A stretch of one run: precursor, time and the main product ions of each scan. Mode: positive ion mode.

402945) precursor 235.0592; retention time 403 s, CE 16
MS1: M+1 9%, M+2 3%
106.0632 8
113.1086 3
137.1049 8
140.1149 4
159.0392 9
160.1122 9
169.0743 5
204.0619 8
217.0471 6
217.1764 5
219.0070 4
235.0595 100

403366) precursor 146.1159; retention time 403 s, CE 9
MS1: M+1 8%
100.0745 1
103.9548 3
104.9585 1
118.0826 2
119.0163 1
119.0458 2
120.0511 1
146.1158 100

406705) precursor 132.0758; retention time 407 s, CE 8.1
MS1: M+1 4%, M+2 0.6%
115.0486 2
132.0753 100

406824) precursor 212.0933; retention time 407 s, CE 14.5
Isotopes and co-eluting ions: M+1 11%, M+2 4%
109.0789 3
112.0965 5
113.1056 4
114.0568 3
119.0156 6
121.0318 7
122.0205 5
123.0100 2
124.0845 12
125.0926 17
126.0979 11
127.0847 5
129.0830 2
129.1028 5
132.0477 2
134.0240 8
135.0081 4
140.1176 3
142.0968 5
147.0442 13
147.1054 2
150.0595 1
150.1027 3
152.0332 2
152.0683 7
152.1134 2
158.0614 22
159.0430 4
170.0252 4
176.0478 2
176.0707 100
177.0687 5
183.9466 3
196.0861 4
212.0930 31

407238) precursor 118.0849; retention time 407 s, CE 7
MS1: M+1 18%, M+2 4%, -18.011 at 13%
118.0008 2
118.0850 100
118.2795 1

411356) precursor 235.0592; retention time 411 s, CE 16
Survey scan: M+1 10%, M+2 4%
124.0799 7
134.0403 4
144.0998 4
155.0784 8
160.1302 6
186.1733 7
189.0594 4
192.9922 3
217.1036 3
219.1673 3
235.0575 100

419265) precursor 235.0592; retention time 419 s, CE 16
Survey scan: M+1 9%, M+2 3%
122.0283 5
129.0582 5
141.0990 7
151.8400 4
160.1253 1
166.0988 4
180.9781 4
235.0583 100

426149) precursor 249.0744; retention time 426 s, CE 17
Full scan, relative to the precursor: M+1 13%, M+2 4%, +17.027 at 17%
100.0925 8
103.0477 12
108.0429 3
111.0897 5
119.0128 9
121.0294 11
121.0376 11
121.0874 7
136.0560 7
160.0419 13
163.0486 3
163.1456 15
179.0755 4
180.9796 5
188.0445 9
196.9600 19
198.1642 2
203.0624 9
213.1347 7
223.9738 62
224.2115 3
231.0597 17
232.0702 8
236.1412 6
249.0733 100

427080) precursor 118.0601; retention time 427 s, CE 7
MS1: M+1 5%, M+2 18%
101.0328 18
102.0531 10
118.0603 100

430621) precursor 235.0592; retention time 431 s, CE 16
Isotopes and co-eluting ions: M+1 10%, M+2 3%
142.0304 5
142.1259 4
144.0966 7
161.0429 9
198.1250 11
217.0514 13
217.0984 10
235.0594 100

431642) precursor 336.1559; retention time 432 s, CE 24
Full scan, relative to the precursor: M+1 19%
104.1075 3
109.0759 5
109.9924 3
113.1066 3
115.0858 3
126.0739 3
127.0834 3
135.0092 10
138.1271 4
141.1029 2
141.1353 2
142.0937 4
142.9457 5
158.9492 3
159.0441 7
160.0373 3
166.9563 2
170.1491 3
184.9639 7
187.0534 3
202.0861 9
205.0320 2
212.1366 3
229.0993 9
238.1096 8
245.0761 2
247.1105 5
252.1215 4
265.1187 64
266.1047 5
266.1214 13
300.1348 2
318.0954 4
318.1378 4
320.1609 4
336.1557 100

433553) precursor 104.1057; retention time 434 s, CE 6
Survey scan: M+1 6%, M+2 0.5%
103.1255 11
104.0433 20
104.0685 13
104.1056 100

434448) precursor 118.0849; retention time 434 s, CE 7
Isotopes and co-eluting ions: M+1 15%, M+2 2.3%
118.0600 6
118.0845 100

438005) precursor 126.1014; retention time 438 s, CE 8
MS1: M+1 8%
125.0677 8
125.0914 1
126.0538 2
126.1014 100
126.1442 1

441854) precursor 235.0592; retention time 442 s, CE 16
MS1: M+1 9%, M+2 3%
104.1111 2
116.0667 7
116.0787 2
138.0683 8
142.0927 6
160.0460 2
161.1361 1
166.0986 1
189.1120 1
217.0035 7
218.0385 3
235.0587 100

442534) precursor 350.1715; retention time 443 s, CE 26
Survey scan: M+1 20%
100.0734 10
111.0891 9
113.0666 6
115.0835 8
119.0152 4
135.0095 10
136.0121 7
137.0690 4
139.0861 8
140.0204 3
140.0886 4
141.0995 13
152.1158 9
153.0191 6
155.1015 4
158.0611 8
185.1258 4
202.0512 5
202.0871 13
212.1711 6
214.9998 4
229.0978 12
238.1089 9
239.1008 4
245.1257 6
261.1234 7
265.1196 88
266.1089 10
278.1258 5
279.1331 39
281.1524 5
289.1329 4
296.2053 4
316.1674 14
332.1613 4
350.1707 100

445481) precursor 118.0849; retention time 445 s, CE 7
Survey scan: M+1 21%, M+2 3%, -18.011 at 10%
116.9989 4
117.9957 3
118.0841 100
118.1432 1

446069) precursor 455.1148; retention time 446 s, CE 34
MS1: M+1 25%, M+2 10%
100.0735 55
103.0373 31
111.0900 19
113.1067 17
115.0842 24
121.0300 17
126.0778 25
129.1018 20
143.0794 45
143.1116 23
153.0959 17
155.0768 20
169.0957 31
170.1278 27
198.1219 44
199.1245 33
201.0527 19
202.0860 25
216.0619 20
217.0467 17
235.0608 56
238.1097 30
239.1143 17
242.0466 26
243.0407 17
248.0895 22
265.1178 27
266.1027 44
266.9597 19
307.1348 23
322.1462 19
411.1074 19
420.0906 18
436.1039 24
437.1028 19
455.1133 100

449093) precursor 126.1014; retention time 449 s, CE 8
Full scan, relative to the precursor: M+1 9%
124.0840 4
126.1015 100

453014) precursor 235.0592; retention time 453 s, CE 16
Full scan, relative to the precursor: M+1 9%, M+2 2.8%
117.9994 6
152.1187 3
178.9932 6
235.0589 100

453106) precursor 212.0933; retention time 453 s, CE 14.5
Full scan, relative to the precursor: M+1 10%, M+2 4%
103.0195 6
121.0297 35
121.0989 2
122.0395 2
122.0586 4
123.0080 15
125.0938 13
126.1007 8
132.0477 3
134.0441 1
135.0303 6
136.9306 4
142.0968 1
143.0783 4
147.0465 10
152.0367 2
152.1179 2
158.0597 13
167.1506 2
176.0706 100
177.0738 18
192.1079 8
194.0783 6
194.0920 5
195.1172 2
212.0938 48

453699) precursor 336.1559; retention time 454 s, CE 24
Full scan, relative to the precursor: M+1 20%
100.0747 4
100.1071 6
109.0757 5
112.0977 2
113.0730 2
121.0277 8
122.0282 5
123.0230 3
124.9357 2
125.1058 2
127.0858 5
129.0988 3
135.0099 11
138.1025 6
178.1289 2
180.1078 3
189.0976 2
197.1413 3
198.1250 2
200.9982 3
202.0894 8
204.0968 3
229.0980 5
238.1086 8
240.1613 2
247.1099 7
256.1748 2
261.0634 3
265.1193 75
266.1023 11
291.1341 6
309.1711 4
317.1086 3
318.1202 2
334.1762 2
336.1556 100

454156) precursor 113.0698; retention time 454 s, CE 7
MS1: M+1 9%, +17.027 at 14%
112.0486 54
112.0793 1
112.0940 3
113.0030 10
113.0445 39
113.0697 100
113.1065 62

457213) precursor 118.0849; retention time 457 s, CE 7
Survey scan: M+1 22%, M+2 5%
102.0024 2
103.0548 1
116.0572 1
118.0852 100

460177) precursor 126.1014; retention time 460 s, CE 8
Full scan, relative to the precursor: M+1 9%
125.0670 2
125.0958 1
126.0500 4
126.0627 5
126.1012 100

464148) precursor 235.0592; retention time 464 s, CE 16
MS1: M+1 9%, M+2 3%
113.1067 5
169.0696 3
170.0777 2
188.0789 3
216.0827 11
232.1497 3
235.0584 100

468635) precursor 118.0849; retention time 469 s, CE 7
116.9966 15
117.0668 2
117.4590 1
118.0852 100

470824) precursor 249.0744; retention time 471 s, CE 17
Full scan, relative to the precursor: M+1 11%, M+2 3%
105.0234 5
110.0789 6
111.0897 9
114.9681 8
116.0704 1
125.0864 6
127.0874 4
136.0598 4
144.0633 6
159.0536 13
165.0633 6
166.0993 2
196.9610 9
196.9942 2
204.0735 2
208.1258 6
221.1868 1
223.9750 63
224.9683 4
231.0842 5
231.1241 2
240.1181 1
249.0734 100

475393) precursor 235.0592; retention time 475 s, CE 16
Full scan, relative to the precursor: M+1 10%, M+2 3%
115.0490 4
175.0446 3
217.0574 7
235.0578 100

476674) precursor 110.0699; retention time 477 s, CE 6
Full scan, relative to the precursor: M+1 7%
109.0727 3
110.0699 100

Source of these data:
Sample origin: Homo sapiens
Acquired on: Agilent 6550 QTOF
Method: HILIC positive mode
Material: follicular fluid
Sample: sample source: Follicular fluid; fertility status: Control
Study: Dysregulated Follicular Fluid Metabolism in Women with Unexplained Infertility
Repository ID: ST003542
